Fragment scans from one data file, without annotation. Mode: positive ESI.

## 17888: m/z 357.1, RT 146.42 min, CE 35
{"ions": [[241.0, 6.54], [267.0, 7.86], [269.0, 20.51], [284.8, 16.48], [286.4, 27.51], [287.0, 69.38], [297.2, 8.61], [301.0, 8.72], [313.1, 11.23], [314.8, 26.51], [315.9, 25.83], [333.9, 17.59], [339.0, 35.79], [356.7, 100.00]]}

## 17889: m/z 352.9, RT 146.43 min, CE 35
{"ions": [[274.8, 15.44], [280.8, 14.73], [282.1, 100.00], [283.2, 14.17], [308.9, 19.34], [311.0, 26.86], [312.0, 27.00], [324.8, 15.56], [329.7, 80.57], [334.2, 37.92], [335.0, 48.36], [343.0, 24.91], [347.6, 14.05], [353.0, 29.35]]}

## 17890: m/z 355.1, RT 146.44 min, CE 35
{"ions": [[265.0, 4.58], [266.9, 31.08], [269.0, 7.48], [282.6, 6.64], [284.8, 100.00], [310.8, 15.12], [313.9, 5.12], [326.8, 6.99], [328.6, 6.99], [331.9, 10.25], [336.9, 13.42], [339.0, 6.65], [344.7, 6.67], [354.8, 26.59]]}

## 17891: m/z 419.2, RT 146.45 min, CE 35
{"ions": [[293.3, 26.37], [328.9, 27.81], [330.0, 46.22], [347.0, 45.21], [347.9, 26.05], [362.5, 24.38], [375.0, 40.06], [378.0, 56.88], [390.5, 34.25], [394.8, 41.11], [395.7, 100.00], [400.0, 25.29], [401.0, 51.22], [418.9, 79.74]]}

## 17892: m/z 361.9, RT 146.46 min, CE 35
{"ions": [[245.0, 34.28], [288.0, 22.38], [289.9, 33.64], [304.1, 34.16], [317.0, 42.90], [317.9, 100.00], [318.9, 55.57], [319.9, 33.08], [335.8, 32.18], [336.8, 24.63], [338.9, 21.56], [343.3, 22.38], [344.0, 51.32], [361.9, 79.54]]}

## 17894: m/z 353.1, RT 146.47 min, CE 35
{"ions": [[275.1, 22.18], [278.9, 18.01], [281.0, 20.05], [282.1, 81.96], [283.2, 31.07], [292.9, 19.31], [308.8, 53.22], [310.9, 20.10], [311.8, 41.68], [324.8, 24.30], [326.8, 36.01], [329.8, 100.00], [335.0, 95.32], [347.6, 22.43]]}

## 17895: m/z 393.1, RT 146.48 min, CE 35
{"ions": [[148.9, 100.00], [149.8, 43.65], [167.0, 26.12], [280.0, 42.31], [302.7, 39.72], [316.7, 27.51], [335.1, 27.54], [337.1, 31.84], [349.0, 52.00], [350.0, 29.47], [351.9, 35.33], [369.6, 36.28], [375.0, 61.72], [393.0, 94.43]]}

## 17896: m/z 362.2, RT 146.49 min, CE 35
{"ions": [[287.9, 38.92], [290.0, 30.62], [301.9, 27.78], [304.0, 28.88], [318.0, 100.00], [318.8, 42.07], [319.9, 41.92], [320.8, 48.24], [335.7, 28.93], [338.1, 20.83], [338.9, 53.61], [344.0, 88.96], [353.0, 22.39], [362.6, 20.21]]}

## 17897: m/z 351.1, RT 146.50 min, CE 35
{"ions": [[273.0, 25.54], [275.1, 34.23], [291.1, 12.45], [306.9, 27.86], [307.9, 17.04], [308.9, 14.67], [310.0, 47.00], [322.7, 38.96], [324.5, 13.31], [327.2, 17.98], [327.9, 100.00], [332.6, 15.43], [333.2, 29.15], [350.8, 44.48]]}

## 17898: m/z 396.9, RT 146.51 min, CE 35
{"ions": [[278.0, 56.30], [279.0, 9.43], [310.2, 9.59], [321.0, 41.75], [321.9, 77.83], [322.8, 17.48], [339.8, 100.00], [340.8, 11.74], [352.9, 11.07], [355.2, 16.02], [355.9, 13.90], [378.2, 19.84], [379.0, 12.84], [396.9, 12.45]]}

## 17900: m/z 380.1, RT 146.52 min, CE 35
{"ions": [[261.2, 16.15], [276.2, 100.00], [291.8, 20.98], [306.0, 20.79], [307.4, 17.52], [324.0, 15.30], [335.9, 30.81], [336.9, 14.11], [351.7, 14.99], [355.0, 13.35], [356.8, 25.07], [361.7, 28.83], [362.5, 21.22], [379.8, 37.89]]}

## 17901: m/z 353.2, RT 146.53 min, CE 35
{"ions": [[276.9, 17.26], [280.8, 25.54], [282.2, 35.33], [283.2, 32.93], [293.0, 18.13], [308.9, 47.90], [311.9, 45.68], [324.8, 26.81], [327.0, 30.20], [327.8, 20.87], [328.9, 19.48], [329.7, 79.93], [335.0, 65.23], [352.8, 100.00]]}

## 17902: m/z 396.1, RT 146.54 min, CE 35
{"ions": [[149.0, 7.37], [277.9, 48.36], [306.0, 5.50], [319.1, 5.57], [321.3, 11.36], [322.0, 95.26], [323.4, 6.24], [339.7, 100.00], [352.0, 7.68], [354.2, 35.62], [355.1, 20.46], [372.6, 8.54], [378.0, 30.69], [395.8, 26.59]]}

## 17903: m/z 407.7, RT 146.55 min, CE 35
{"ions": [[317.2, 39.53], [317.9, 100.00], [335.4, 51.71], [347.0, 14.64], [362.9, 23.36], [363.9, 15.42], [364.9, 12.59], [365.9, 25.83], [380.0, 14.75], [383.8, 24.77], [384.7, 16.46], [389.0, 38.01], [390.0, 19.26], [407.7, 36.60]]}

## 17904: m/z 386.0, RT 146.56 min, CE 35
{"ions": [[295.4, 14.78], [297.6, 19.43], [310.2, 14.77], [313.0, 13.95], [314.1, 14.87], [325.6, 13.79], [329.1, 24.00], [341.9, 20.98], [343.0, 12.07], [344.1, 11.99], [362.6, 19.62], [367.3, 30.27], [368.1, 40.62], [385.8, 100.00]]}

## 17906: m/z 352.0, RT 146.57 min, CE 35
{"ions": [[282.3, 100.00], [307.2, 17.27], [307.8, 35.06], [309.0, 19.57], [310.0, 30.44], [311.0, 28.37], [323.4, 17.82], [326.0, 16.53], [328.1, 17.91], [328.9, 42.24], [333.3, 23.22], [333.9, 60.84], [342.4, 24.19], [351.9, 54.49]]}

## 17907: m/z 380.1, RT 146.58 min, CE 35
{"ions": [[276.2, 100.00], [290.0, 32.86], [291.8, 24.63], [307.9, 43.26], [319.9, 30.79], [322.8, 36.79], [324.1, 36.50], [335.8, 47.19], [336.6, 21.86], [338.8, 25.05], [356.1, 22.77], [356.9, 46.63], [362.0, 50.63], [379.7, 92.09]]}

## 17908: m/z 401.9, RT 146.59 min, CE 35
{"ions": [[267.9, 32.91], [285.9, 33.86], [329.2, 31.84], [330.0, 36.62], [341.1, 51.56], [342.0, 28.34], [358.3, 33.79], [359.2, 41.26], [360.1, 30.08], [377.9, 49.88], [378.9, 66.75], [383.3, 37.18], [384.2, 60.69], [401.7, 100.00]]}

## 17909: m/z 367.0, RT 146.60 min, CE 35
{"ions": [[249.9, 18.51], [293.1, 18.82], [297.6, 27.73], [322.9, 59.28], [324.0, 27.03], [325.9, 33.42], [338.9, 31.13], [341.0, 30.93], [343.3, 30.15], [348.3, 25.83], [349.0, 64.26], [357.4, 32.08], [361.2, 17.20], [366.9, 100.00]]}

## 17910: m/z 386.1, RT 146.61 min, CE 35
{"ions": [[270.1, 19.26], [313.0, 16.53], [314.0, 20.47], [326.2, 17.40], [327.1, 20.40], [329.2, 37.72], [342.0, 18.62], [343.0, 16.36], [344.0, 19.38], [344.9, 17.00], [362.8, 39.48], [367.9, 70.17], [376.9, 20.94], [385.8, 100.00]]}

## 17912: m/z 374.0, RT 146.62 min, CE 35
{"ions": [[286.1, 15.98], [302.1, 32.67], [314.2, 18.88], [316.0, 16.03], [328.3, 16.49], [329.9, 31.52], [331.8, 22.19], [333.0, 48.00], [350.9, 57.42], [356.0, 45.29], [357.0, 57.28], [358.1, 100.00], [364.4, 19.23], [373.9, 59.28]]}

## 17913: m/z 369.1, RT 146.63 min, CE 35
{"ions": [[282.0, 15.01], [298.9, 20.43], [324.1, 14.97], [324.9, 37.99], [325.9, 18.10], [327.0, 43.90], [327.9, 13.37], [340.9, 14.07], [342.9, 12.52], [344.9, 24.54], [345.8, 15.70], [350.9, 58.45], [353.7, 12.19], [368.7, 100.00]]}

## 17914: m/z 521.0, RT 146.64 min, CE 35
{"ions": [[281.1, 28.12], [282.0, 28.78], [283.2, 9.06], [298.1, 4.73], [298.8, 55.57], [299.7, 56.05], [300.8, 13.89], [416.1, 5.19], [476.7, 3.62], [502.1, 3.42], [503.0, 9.06], [504.1, 100.00], [505.1, 19.62], [521.0, 3.20]]}

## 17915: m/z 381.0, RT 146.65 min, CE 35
{"ions": [[235.1, 7.13], [276.2, 100.00], [277.4, 21.52], [278.3, 45.21], [291.1, 23.99], [306.5, 7.81], [324.2, 8.10], [325.0, 7.63], [339.9, 12.59], [352.8, 11.63], [357.8, 7.34], [362.7, 16.41], [363.3, 11.73], [380.7, 35.23]]}

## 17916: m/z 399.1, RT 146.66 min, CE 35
{"ions": [[255.1, 37.40], [320.9, 36.40], [323.1, 50.63], [327.0, 20.86], [338.3, 48.83], [354.9, 21.07], [356.1, 22.38], [357.2, 46.56], [358.0, 41.16], [374.7, 40.48], [375.8, 30.44], [380.0, 23.21], [380.9, 100.00], [399.0, 69.34]]}

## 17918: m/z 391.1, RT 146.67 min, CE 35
{"ions": [[148.8, 100.00], [166.9, 23.51], [274.1, 5.97], [279.1, 40.16], [317.0, 6.14], [318.1, 8.11], [346.9, 15.58], [347.7, 8.21], [349.8, 16.15], [363.2, 5.97], [367.8, 24.77], [372.9, 27.15], [374.0, 6.27], [390.8, 70.17]]}

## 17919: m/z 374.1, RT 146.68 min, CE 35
{"ions": [[301.9, 24.51], [311.8, 16.46], [316.0, 16.32], [329.1, 20.95], [329.9, 40.28], [331.0, 30.91], [331.8, 16.69], [333.0, 44.70], [350.8, 76.56], [356.0, 72.12], [358.1, 49.66], [363.9, 16.25], [364.6, 16.55], [373.8, 100.00]]}

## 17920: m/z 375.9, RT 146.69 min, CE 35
{"ions": [[247.0, 53.76], [256.9, 54.44], [303.1, 48.17], [316.0, 43.60], [330.8, 52.39], [331.9, 73.00], [332.8, 46.39], [334.9, 52.78], [347.9, 43.14], [352.1, 46.80], [358.0, 49.63], [359.1, 87.30], [363.5, 68.80], [375.8, 100.00]]}

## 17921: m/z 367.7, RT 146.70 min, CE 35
{"ions": [[148.8, 32.15], [176.9, 97.71], [279.2, 45.34], [297.8, 47.29], [308.0, 32.74], [311.9, 41.97], [323.8, 35.42], [326.1, 76.22], [343.0, 35.30], [343.9, 56.15], [344.8, 50.59], [349.1, 47.63], [349.8, 100.00], [367.8, 76.95]]}

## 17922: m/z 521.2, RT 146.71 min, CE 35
{"ions": [[281.1, 33.45], [282.0, 24.43], [283.1, 25.59], [297.2, 2.68], [298.7, 72.80], [299.8, 49.56], [300.8, 55.42], [416.3, 5.37], [417.1, 5.45], [479.8, 3.02], [502.7, 12.73], [504.2, 54.35], [505.1, 100.00], [520.9, 3.56]]}

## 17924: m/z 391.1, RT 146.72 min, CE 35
{"ions": [[148.9, 100.00], [166.9, 23.79], [279.0, 28.69], [318.9, 13.49], [346.8, 16.89], [347.8, 9.95], [349.0, 11.46], [350.0, 19.21], [362.9, 9.10], [365.9, 8.54], [367.1, 8.93], [367.9, 17.30], [372.9, 29.66], [390.8, 69.19]]}

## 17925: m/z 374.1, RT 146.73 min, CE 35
{"ions": [[286.0, 16.77], [299.9, 20.63], [301.9, 27.03], [314.0, 19.42], [329.1, 15.36], [330.0, 35.64], [332.0, 20.13], [333.0, 37.04], [350.1, 22.40], [350.8, 63.62], [355.9, 52.59], [357.0, 16.32], [358.1, 84.72], [373.8, 100.00]]}

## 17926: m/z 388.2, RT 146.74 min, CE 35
{"ions": [[259.7, 21.36], [272.1, 15.94], [300.3, 16.53], [315.8, 40.41], [317.0, 43.09], [328.2, 40.06], [330.0, 19.53], [344.1, 19.47], [345.3, 17.96], [346.4, 47.92], [347.4, 16.85], [364.8, 92.92], [370.0, 100.00], [371.1, 52.29]]}

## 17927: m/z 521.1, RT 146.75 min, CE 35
{"ions": [[238.9, 3.55], [281.0, 29.32], [282.1, 34.74], [283.0, 27.47], [298.2, 19.63], [299.0, 75.93], [299.8, 55.22], [300.9, 40.43], [415.4, 4.57], [416.1, 4.98], [417.1, 4.71], [502.8, 11.44], [504.1, 100.00], [505.0, 83.30]]}

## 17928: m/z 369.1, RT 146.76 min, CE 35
{"ions": [[294.8, 16.27], [298.9, 28.49], [310.0, 15.50], [311.1, 16.71], [324.9, 48.07], [325.9, 23.12], [327.1, 50.83], [327.9, 24.88], [342.7, 21.36], [344.0, 15.21], [345.2, 20.07], [345.8, 26.64], [351.0, 56.54], [368.9, 100.00]]}

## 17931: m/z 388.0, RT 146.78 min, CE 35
{"ions": [[268.9, 28.98], [271.1, 37.33], [271.9, 32.10], [315.0, 36.43], [316.1, 100.00], [317.1, 44.90], [328.1, 27.91], [346.0, 43.60], [347.1, 55.18], [364.8, 65.67], [369.2, 35.77], [370.1, 58.59], [371.1, 30.25], [387.9, 62.30]]}

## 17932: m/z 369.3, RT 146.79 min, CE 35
{"ions": [[281.0, 38.35], [282.4, 35.94], [296.6, 25.35], [298.3, 30.11], [310.1, 37.52], [324.9, 51.84], [327.1, 100.00], [328.0, 77.23], [342.6, 33.32], [344.8, 26.11], [345.9, 93.23], [351.0, 92.45], [358.5, 25.92], [363.7, 35.90]]}

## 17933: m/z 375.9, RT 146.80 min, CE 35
{"ions": [[263.1, 25.78], [302.8, 26.10], [304.1, 51.66], [312.0, 31.79], [316.0, 55.37], [330.9, 24.43], [331.9, 100.00], [335.0, 42.24], [347.9, 35.38], [352.1, 25.05], [352.9, 54.59], [358.0, 84.23], [359.1, 48.02], [375.9, 65.38]]}

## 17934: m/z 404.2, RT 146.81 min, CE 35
{"ions": [[275.9, 29.21], [329.9, 23.88], [332.0, 43.30], [333.3, 24.14], [336.8, 23.45], [344.3, 24.67], [347.2, 23.21], [348.0, 23.54], [360.0, 39.82], [360.9, 26.59], [363.0, 70.07], [380.0, 25.73], [380.7, 33.10], [386.0, 100.00]]}

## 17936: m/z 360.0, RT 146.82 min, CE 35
{"ions": [[244.1, 44.14], [284.9, 25.98], [286.0, 48.00], [288.0, 43.46], [300.1, 35.77], [302.2, 24.24], [304.1, 28.47], [315.5, 22.86], [316.1, 49.17], [318.9, 37.60], [336.8, 86.08], [341.7, 100.00], [343.1, 26.90], [359.8, 88.53]]}

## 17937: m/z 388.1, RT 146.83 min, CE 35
{"ions": [[253.1, 23.38], [271.1, 25.07], [315.8, 44.07], [317.1, 27.22], [327.7, 53.12], [343.3, 25.42], [344.1, 24.55], [346.0, 27.51], [347.0, 47.02], [364.6, 100.00], [369.1, 23.52], [370.1, 75.68], [371.3, 23.40], [387.8, 77.34]]}

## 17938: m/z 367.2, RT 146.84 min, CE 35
{"ions": [[278.4, 20.29], [279.8, 19.06], [293.2, 19.32], [295.0, 30.72], [297.0, 17.44], [297.9, 26.60], [323.0, 38.71], [324.0, 35.76], [325.1, 23.80], [326.0, 92.75], [338.9, 38.36], [343.2, 39.85], [343.9, 63.42], [349.0, 100.00]]}

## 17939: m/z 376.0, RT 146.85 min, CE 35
{"ions": [[247.0, 33.18], [301.9, 32.06], [304.0, 28.37], [316.1, 32.74], [330.9, 27.73], [332.0, 76.86], [333.9, 41.85], [334.8, 41.92], [348.0, 51.22], [352.5, 64.40], [357.8, 88.72], [359.1, 42.48], [363.4, 33.52], [375.9, 100.00]]}

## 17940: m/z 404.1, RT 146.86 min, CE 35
{"ions": [[247.8, 34.18], [276.0, 33.81], [313.9, 31.88], [314.9, 47.44], [332.1, 39.38], [344.0, 26.12], [360.3, 25.90], [361.2, 31.05], [362.1, 34.74], [363.0, 49.12], [380.9, 47.12], [386.0, 100.00], [395.1, 25.10], [404.0, 91.21]]}

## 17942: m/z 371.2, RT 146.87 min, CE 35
{"ions": [[128.8, 3.63], [147.0, 2.73], [259.0, 4.54], [353.0, 3.40], [355.2, 100.00]]}

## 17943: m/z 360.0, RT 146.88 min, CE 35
{"ions": [[244.0, 29.17], [270.0, 26.27], [284.1, 21.73], [286.0, 52.34], [288.0, 26.34], [290.0, 21.64], [300.0, 25.90], [303.6, 28.37], [316.0, 60.99], [317.8, 20.75], [318.8, 78.12], [336.8, 58.25], [341.9, 82.47], [359.7, 100.00]]}

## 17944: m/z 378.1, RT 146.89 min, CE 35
{"ions": [[247.9, 14.42], [264.0, 8.25], [265.9, 21.46], [303.9, 9.31], [305.7, 16.67], [321.9, 100.00], [332.9, 11.44], [333.8, 35.06], [336.9, 10.72], [349.9, 11.94], [354.9, 16.26], [360.0, 15.48], [361.1, 7.71], [377.7, 17.77]]}

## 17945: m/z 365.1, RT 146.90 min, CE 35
{"ions": [[245.1, 17.85], [274.8, 21.17], [294.2, 22.29], [305.2, 16.06], [320.8, 62.30], [322.2, 20.24], [323.0, 16.89], [324.0, 19.51], [336.6, 30.08], [338.8, 20.39], [341.8, 26.49], [347.2, 64.89], [353.0, 23.01], [364.8, 100.00]]}

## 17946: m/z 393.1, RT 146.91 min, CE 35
{"ions": [[149.0, 100.00], [150.0, 48.17], [166.9, 18.96], [168.0, 14.01], [262.9, 13.72], [279.2, 16.55], [280.0, 36.38], [302.9, 43.02], [320.5, 26.12], [337.1, 25.02], [351.9, 17.81], [364.8, 23.13], [369.8, 26.17], [374.8, 34.23]]}

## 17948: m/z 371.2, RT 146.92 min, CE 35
{"ions": [[128.8, 3.70], [147.0, 3.60], [259.2, 4.35], [347.8, 2.39], [353.1, 2.27], [355.1, 100.00]]}

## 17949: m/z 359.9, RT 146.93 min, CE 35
{"ions": [[244.1, 25.12], [285.0, 27.42], [285.9, 32.13], [287.0, 21.42], [288.0, 23.29], [289.0, 32.47], [300.1, 25.56], [302.3, 20.30], [316.0, 42.14], [319.0, 30.40], [336.9, 62.35], [341.3, 39.11], [342.0, 50.73], [359.8, 100.00]]}

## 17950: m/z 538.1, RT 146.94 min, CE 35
{"ions": [[221.0, 2.05], [281.1, 29.30], [282.1, 28.71], [283.1, 16.55], [298.1, 3.77], [298.7, 42.31], [299.8, 42.36], [300.8, 18.99], [415.1, 2.38], [416.1, 5.26], [417.2, 3.85], [519.3, 9.55], [520.0, 100.00], [520.9, 46.24]]}

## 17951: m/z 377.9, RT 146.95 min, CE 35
{"ions": [[248.0, 19.85], [266.1, 32.86], [289.9, 13.81], [301.2, 17.81], [319.0, 16.82], [322.1, 100.00], [333.0, 23.55], [334.0, 61.13], [335.0, 16.80], [336.3, 12.62], [349.7, 19.26], [359.2, 16.24], [360.0, 21.72], [377.8, 67.38]]}

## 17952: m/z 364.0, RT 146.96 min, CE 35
{"ions": [[278.8, 25.12], [290.1, 19.03], [291.8, 26.03], [304.0, 19.03], [305.1, 25.90], [306.0, 41.60], [318.9, 45.95], [319.9, 100.00], [321.0, 27.08], [323.0, 25.17], [335.8, 25.93], [340.8, 33.72], [346.0, 71.04], [363.8, 72.27]]}

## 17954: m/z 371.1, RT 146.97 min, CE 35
{"ions": [[259.0, 4.47], [296.7, 2.05], [328.0, 2.05], [347.7, 6.48], [353.2, 4.58], [355.0, 100.00], [370.8, 5.18]]}

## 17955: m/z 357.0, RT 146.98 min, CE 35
{"ions": [[268.1, 29.74], [269.1, 43.60], [284.8, 40.67], [286.1, 81.59], [286.9, 100.00], [296.2, 19.30], [297.2, 15.36], [312.9, 28.47], [315.0, 15.55], [315.9, 24.45], [333.8, 16.43], [338.4, 22.84], [339.0, 44.04], [356.9, 84.28]]}

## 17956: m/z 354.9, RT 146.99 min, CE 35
{"ions": [[264.9, 3.90], [267.0, 27.37], [269.0, 7.59], [284.9, 100.00], [310.7, 14.87], [314.0, 5.89], [327.0, 5.15], [328.9, 6.62], [330.9, 5.68], [331.8, 8.12], [337.0, 12.12], [339.1, 8.15], [344.8, 9.88], [354.8, 27.83]]}

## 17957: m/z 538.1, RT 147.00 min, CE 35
{"ions": [[221.0, 2.42], [281.1, 27.95], [282.0, 28.47], [283.0, 14.59], [298.1, 4.78], [298.8, 38.53], [299.8, 36.21], [300.8, 18.08], [415.3, 3.01], [416.1, 5.48], [417.1, 3.88], [520.0, 100.00], [521.0, 41.77]]}

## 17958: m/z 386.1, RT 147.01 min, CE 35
{"ions": [[252.1, 20.32], [270.1, 32.64], [295.7, 27.51], [310.2, 20.40], [313.8, 23.91], [326.2, 21.47], [327.0, 34.79], [329.0, 48.71], [342.0, 23.82], [345.1, 19.91], [363.0, 26.59], [367.3, 21.17], [368.1, 44.09], [386.0, 100.00]]}

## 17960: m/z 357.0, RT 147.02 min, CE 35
{"ions": [[265.0, 10.71], [269.1, 16.50], [284.9, 30.05], [285.9, 38.65], [286.9, 63.62], [297.0, 8.26], [311.1, 8.44], [313.0, 14.98], [316.0, 19.84], [328.9, 8.79], [333.2, 10.69], [333.9, 7.31], [339.1, 32.35], [356.8, 100.00]]}

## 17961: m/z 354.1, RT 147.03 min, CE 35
{"ions": [[263.9, 19.10], [279.7, 13.73], [282.2, 7.35], [283.2, 14.92], [294.0, 12.84], [310.0, 14.60], [310.9, 10.78], [313.0, 16.00], [327.0, 16.52], [327.8, 10.79], [330.9, 40.04], [335.9, 100.00], [344.7, 15.93], [353.8, 62.79]]}

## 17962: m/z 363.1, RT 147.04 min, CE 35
{"ions": [[217.1, 17.24], [278.8, 25.66], [287.1, 19.09], [289.0, 38.38], [290.6, 26.81], [318.0, 26.64], [318.9, 90.23], [320.1, 41.58], [322.0, 59.62], [335.9, 30.44], [339.7, 100.00], [344.9, 51.46], [357.7, 35.35], [362.8, 99.71]]}

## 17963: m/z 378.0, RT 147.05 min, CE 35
{"ions": [[248.0, 22.07], [260.9, 9.16], [265.8, 25.85], [289.9, 9.62], [303.8, 14.12], [320.2, 10.79], [322.0, 100.00], [332.8, 16.30], [334.0, 40.62], [349.9, 11.33], [351.1, 9.15], [354.8, 11.29], [359.7, 33.18], [378.1, 19.60]]}

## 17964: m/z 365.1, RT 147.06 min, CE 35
{"ions": [[275.0, 29.30], [288.5, 31.76], [291.0, 30.98], [293.0, 28.30], [294.8, 29.44], [320.0, 59.77], [321.1, 57.91], [322.0, 31.01], [322.8, 24.84], [324.0, 81.98], [336.8, 44.56], [341.8, 59.77], [347.0, 89.50], [364.9, 100.00]]}

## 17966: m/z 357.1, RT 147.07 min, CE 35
{"ions": [[115.0, 7.71], [132.7, 7.82], [245.0, 12.04], [269.0, 21.58], [284.9, 16.20], [285.9, 14.05], [287.0, 69.04], [297.0, 9.81], [312.8, 19.29], [316.0, 30.76], [333.6, 17.08], [339.0, 46.31], [345.3, 9.73], [356.8, 100.00]]}

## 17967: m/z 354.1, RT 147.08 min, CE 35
{"ions": [[264.1, 26.49], [279.8, 22.75], [282.1, 9.90], [283.1, 22.16], [293.9, 14.47], [310.0, 15.27], [310.7, 17.09], [312.8, 21.39], [325.8, 19.56], [326.8, 11.48], [327.9, 9.75], [330.0, 11.17], [330.6, 26.66], [335.8, 100.00]]}

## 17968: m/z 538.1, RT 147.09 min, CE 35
{"ions": [[221.1, 2.07], [281.1, 28.10], [282.1, 30.35], [283.1, 14.67], [298.3, 7.40], [298.9, 38.26], [299.8, 38.11], [300.8, 21.58], [415.3, 3.28], [416.1, 6.02], [417.2, 4.23], [519.4, 9.83], [520.0, 100.00], [521.0, 48.32]]}

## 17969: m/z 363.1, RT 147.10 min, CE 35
{"ions": [[289.0, 22.20], [290.8, 22.50], [305.0, 18.36], [307.0, 22.69], [317.8, 32.37], [318.9, 88.48], [319.9, 36.52], [321.9, 43.85], [334.8, 21.39], [339.7, 100.00], [345.0, 44.51], [352.7, 19.59], [357.3, 22.03], [362.8, 82.42]]}

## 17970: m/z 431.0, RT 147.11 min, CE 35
{"ions": [[208.9, 12.25], [318.5, 5.48], [319.1, 31.71], [321.0, 100.00], [341.0, 12.76], [342.0, 13.84], [343.0, 14.95], [357.9, 8.99], [359.0, 28.30], [359.8, 27.25], [360.8, 10.97], [386.8, 12.89], [388.0, 9.50], [431.0, 6.90]]}

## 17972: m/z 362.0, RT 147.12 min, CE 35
{"ions": [[245.0, 22.88], [287.9, 36.99], [289.8, 29.93], [301.1, 27.10], [302.1, 35.16], [317.0, 24.55], [318.0, 100.00], [318.9, 47.61], [319.9, 37.35], [321.0, 45.43], [343.2, 30.05], [344.1, 66.16], [347.1, 23.34], [361.9, 69.92]]}

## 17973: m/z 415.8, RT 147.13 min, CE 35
{"ions": [[262.2, 36.13], [327.2, 100.00], [344.1, 46.19], [344.9, 93.70], [345.6, 44.58], [371.9, 42.94], [373.0, 52.10], [373.9, 52.49], [375.0, 33.06], [391.8, 61.57], [392.7, 39.62], [397.0, 69.82], [398.0, 51.51], [415.8, 75.98]]}

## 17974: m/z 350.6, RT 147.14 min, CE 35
{"ions": [[274.9, 51.22], [275.9, 27.86], [290.0, 25.42], [291.3, 25.34], [306.0, 40.11], [307.1, 35.57], [308.9, 29.39], [321.8, 30.27], [322.9, 26.71], [326.7, 100.00], [327.9, 52.83], [332.0, 55.47], [333.1, 37.67], [350.9, 37.72]]}

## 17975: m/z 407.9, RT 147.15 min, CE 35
{"ions": [[317.8, 100.00], [318.8, 38.55], [334.9, 8.23], [335.5, 43.55], [354.9, 7.83], [362.3, 7.21], [363.0, 6.20], [363.9, 6.67], [365.9, 17.20], [383.4, 8.70], [384.9, 8.48], [389.2, 12.76], [390.0, 19.76], [407.8, 16.22]]}

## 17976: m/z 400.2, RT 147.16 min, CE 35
{"ions": [[128.9, 21.33], [254.9, 100.00], [273.1, 37.89], [327.1, 18.65], [327.9, 18.77], [339.4, 21.06], [340.1, 30.00], [356.3, 20.50], [357.6, 24.85], [358.6, 40.19], [373.6, 18.08], [376.8, 34.23], [381.9, 95.80], [385.1, 46.66]]}

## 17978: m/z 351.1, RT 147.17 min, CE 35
{"ions": [[273.0, 22.35], [275.0, 56.15], [277.0, 17.97], [291.0, 18.14], [295.0, 14.22], [307.0, 25.95], [308.0, 22.29], [308.8, 21.53], [310.0, 43.92], [322.7, 30.00], [327.2, 23.90], [327.9, 100.00], [333.0, 33.40], [350.8, 74.32]]}

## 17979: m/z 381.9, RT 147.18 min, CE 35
{"ions": [[291.1, 73.24], [292.1, 31.08], [294.1, 22.51], [319.1, 33.62], [325.1, 54.20], [338.1, 25.02], [339.1, 31.08], [340.2, 81.69], [341.0, 56.25], [357.9, 39.14], [359.0, 36.91], [363.2, 51.66], [364.0, 61.87], [381.7, 100.00]]}

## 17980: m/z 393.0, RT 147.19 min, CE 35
{"ions": [[148.8, 100.00], [149.8, 56.40], [167.0, 22.13], [260.7, 15.32], [279.0, 26.95], [279.9, 37.79], [303.0, 25.44], [337.0, 18.46], [349.1, 14.73], [351.9, 11.61], [364.8, 18.87], [369.9, 10.31], [374.7, 20.35], [392.7, 39.01]]}

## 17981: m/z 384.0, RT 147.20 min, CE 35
{"ions": [[310.6, 19.64], [312.9, 14.27], [323.3, 12.37], [324.1, 12.76], [325.7, 13.62], [340.1, 22.08], [342.1, 19.70], [342.9, 16.11], [359.9, 24.89], [360.7, 14.33], [365.8, 70.61], [368.8, 14.51], [374.7, 14.00], [383.7, 100.00]]}

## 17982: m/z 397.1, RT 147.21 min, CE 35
{"ions": [[278.0, 34.69], [310.1, 30.91], [320.9, 100.00], [321.8, 33.18], [322.9, 41.09], [340.1, 47.17], [352.2, 27.95], [353.1, 59.23], [355.2, 33.11], [356.0, 63.92], [374.0, 38.92], [378.8, 63.09], [387.7, 41.14], [397.0, 93.07]]}

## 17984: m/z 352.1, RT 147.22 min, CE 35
{"ions": [[275.8, 13.90], [277.9, 19.17], [282.1, 100.00], [288.1, 16.49], [292.0, 11.88], [293.6, 13.06], [296.1, 9.58], [307.9, 25.32], [309.8, 15.94], [311.0, 14.38], [324.1, 9.96], [328.7, 28.76], [334.0, 79.54], [351.7, 39.43]]}

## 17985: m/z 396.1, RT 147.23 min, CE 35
{"ions": [[148.9, 10.99], [275.9, 6.34], [277.9, 53.56], [321.9, 100.00], [339.7, 92.04], [352.1, 8.43], [352.9, 7.42], [354.2, 34.86], [355.0, 16.27], [367.8, 6.42], [372.2, 14.20], [377.3, 5.98], [378.1, 13.93], [395.7, 12.98]]}

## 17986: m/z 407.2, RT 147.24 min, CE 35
{"ions": [[262.1, 8.41], [316.8, 48.29], [317.7, 100.00], [334.9, 25.56], [335.7, 30.22], [346.9, 10.46], [348.1, 6.73], [361.8, 7.36], [365.0, 8.89], [366.0, 14.82], [379.0, 18.68], [383.7, 22.27], [388.9, 32.54], [406.8, 45.53]]}

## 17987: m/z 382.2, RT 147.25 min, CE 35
{"ions": [[176.9, 34.71], [292.1, 70.76], [293.8, 26.66], [310.0, 26.12], [317.9, 62.56], [320.0, 28.72], [322.1, 31.28], [338.1, 54.12], [340.9, 84.56], [354.9, 34.85], [356.4, 59.33], [358.7, 100.00], [363.9, 81.54], [364.8, 69.01]]}

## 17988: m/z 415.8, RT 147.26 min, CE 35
{"ions": [[287.1, 17.20], [304.2, 16.75], [327.0, 48.68], [328.0, 20.09], [344.9, 100.00], [346.0, 43.58], [371.6, 20.65], [373.9, 27.83], [386.8, 28.22], [391.7, 23.61], [392.7, 43.48], [396.7, 30.10], [397.7, 49.12], [416.0, 31.88]]}

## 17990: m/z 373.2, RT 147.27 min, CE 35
{"ions": [[128.9, 2.05], [187.0, 4.27], [260.0, 4.31], [285.1, 2.28], [328.9, 3.41], [329.9, 2.02], [331.0, 2.31], [331.9, 3.24], [344.9, 2.21], [349.8, 4.69], [355.0, 11.72], [357.0, 100.00], [362.6, 2.22], [364.0, 2.71]]}

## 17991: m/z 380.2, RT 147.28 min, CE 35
{"ions": [[276.2, 22.73], [291.6, 31.40], [308.0, 37.28], [320.2, 24.41], [322.2, 23.55], [323.1, 24.88], [324.0, 31.59], [336.0, 40.77], [338.2, 21.53], [339.1, 57.52], [351.6, 40.33], [356.8, 98.54], [361.9, 100.00], [379.8, 63.09]]}

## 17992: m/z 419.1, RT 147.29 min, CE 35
{"ions": [[148.8, 19.26], [329.1, 38.57], [330.0, 38.99], [347.1, 23.50], [358.0, 25.32], [359.2, 25.39], [375.0, 18.35], [376.0, 19.73], [378.0, 49.46], [391.1, 27.32], [395.7, 55.76], [400.3, 22.20], [401.1, 72.07], [418.9, 100.00]]}

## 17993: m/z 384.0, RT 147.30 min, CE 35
{"ions": [[292.9, 11.80], [294.0, 11.85], [295.4, 15.22], [296.2, 16.78], [312.1, 19.80], [323.3, 17.48], [324.3, 14.94], [340.0, 16.64], [342.1, 47.73], [343.0, 12.85], [359.8, 48.63], [360.8, 20.59], [366.0, 46.46], [383.7, 100.00]]}

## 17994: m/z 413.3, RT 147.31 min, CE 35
{"ions": [[301.2, 90.92], [322.8, 62.74], [339.9, 17.80], [340.9, 17.19], [368.7, 100.00], [369.8, 29.15], [371.9, 34.94], [375.8, 21.19], [384.8, 18.75], [385.7, 22.11], [386.8, 21.39], [389.6, 36.23], [395.0, 63.04], [413.0, 73.93]]}

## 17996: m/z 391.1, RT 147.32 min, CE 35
{"ions": [[148.9, 100.00], [166.9, 27.93], [278.9, 36.62], [318.0, 7.16], [319.1, 4.32], [332.2, 5.02], [346.9, 7.39], [348.9, 4.89], [350.1, 16.74], [362.8, 4.41], [365.8, 5.40], [367.7, 17.16], [372.8, 23.74], [390.8, 48.78]]}

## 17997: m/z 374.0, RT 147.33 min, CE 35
{"ions": [[300.2, 12.31], [301.6, 22.52], [313.3, 11.02], [314.1, 16.53], [328.2, 9.69], [330.0, 15.62], [333.0, 25.61], [345.9, 14.37], [350.6, 81.64], [355.3, 12.45], [356.0, 33.67], [357.1, 100.00], [358.1, 59.81], [373.7, 63.13]]}
